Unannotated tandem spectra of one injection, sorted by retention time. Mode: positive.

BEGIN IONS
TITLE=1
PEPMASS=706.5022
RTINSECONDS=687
704.233 24
703.976 35
703.737 45
703.482 80
703.227 100
702.974 81
692.471 21
692.221 23
687.472 33
687.143 58
686.802 61
679.461 42
621.413 23
563.378 16
554.382 16
525.357 19
496.833 24
496.333 27
467.811 16
467.309 35
447.295 20
438.290 39
409.270 31
389.254 19
380.246 21
351.231 22
186.128 22
175.135 27
157.127 16
157.108 16
117.096 19
END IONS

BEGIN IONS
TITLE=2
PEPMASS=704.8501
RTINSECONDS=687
703.226 100
702.974 62
702.485 13
702.150 31
701.817 54
701.478 22
687.136 15
686.803 14
680.460 12
679.459 23
563.376 13
554.370 12
525.354 16
505.336 15
496.331 12
467.813 12
467.305 27
447.294 25
438.794 15
438.292 32
409.269 24
380.750 14
380.245 13
351.228 15
313.206 11
186.124 13
175.137 23
117.097 19
END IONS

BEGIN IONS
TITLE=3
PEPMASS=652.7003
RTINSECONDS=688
650.420 55
649.421 100
END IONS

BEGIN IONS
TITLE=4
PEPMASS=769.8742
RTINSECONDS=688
767.499 51
767.212 47
750.516 80
737.494 39
721.830 65
721.502 89
721.162 100
720.825 99
706.825 48
706.493 90
706.152 58
475.311 35
447.295 48
438.290 39
424.273 41
226.955 54
END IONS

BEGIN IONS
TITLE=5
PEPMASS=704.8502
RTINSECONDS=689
703.227 100
702.981 85
702.141 31
701.815 40
701.484 24
687.133 17
679.461 47
621.419 37
563.381 24
554.873 17
525.853 22
525.351 30
505.333 38
496.334 43
467.814 31
467.311 50
447.294 40
438.294 42
409.270 46
389.253 32
380.250 28
371.243 23
186.126 25
175.136 17
117.096 23
END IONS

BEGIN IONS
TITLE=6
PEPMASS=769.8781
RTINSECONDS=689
750.512 28
722.166 20
721.827 24
721.499 43
721.162 96
720.830 100
707.145 17
706.489 29
582.379 20
563.385 18
540.365 19
504.316 22
475.310 19
447.307 18
226.959 18
133.091 18
117.089 18
87.049 20
END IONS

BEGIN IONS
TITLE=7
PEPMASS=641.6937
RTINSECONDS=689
639.419 100
431.279 70
END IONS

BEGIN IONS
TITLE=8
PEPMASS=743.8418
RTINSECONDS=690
740.505 6
740.258 7
740.167 5
722.494 5
722.169 10
721.825 31
721.497 66
721.162 100
720.829 85
706.495 5
687.471 4
687.144 6
END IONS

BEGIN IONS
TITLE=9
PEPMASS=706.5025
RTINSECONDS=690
703.734 45
703.478 67
703.225 100
702.975 65
679.465 54
621.421 50
554.374 29
525.354 45
505.336 49
496.837 36
496.331 47
467.815 47
467.312 63
447.296 68
438.792 33
438.292 58
409.274 62
389.254 49
380.751 30
END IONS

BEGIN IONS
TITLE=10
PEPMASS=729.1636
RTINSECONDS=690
707.490 19
707.158 32
706.821 70
706.488 100
706.152 82
END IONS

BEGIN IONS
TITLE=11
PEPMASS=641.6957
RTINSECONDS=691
639.914 56
639.395 100
END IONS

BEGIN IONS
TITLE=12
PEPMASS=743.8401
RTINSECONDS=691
741.183 4
740.845 7
740.496 7
740.266 4
722.163 16
721.831 26
721.498 52
721.164 100
720.829 53
END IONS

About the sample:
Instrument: impact
Method: LC-MS C18 positive ESI, maXis Impact
Run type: pooled QC
Keywords: Chagas, fecal, Trypanosoma cruzi
Repository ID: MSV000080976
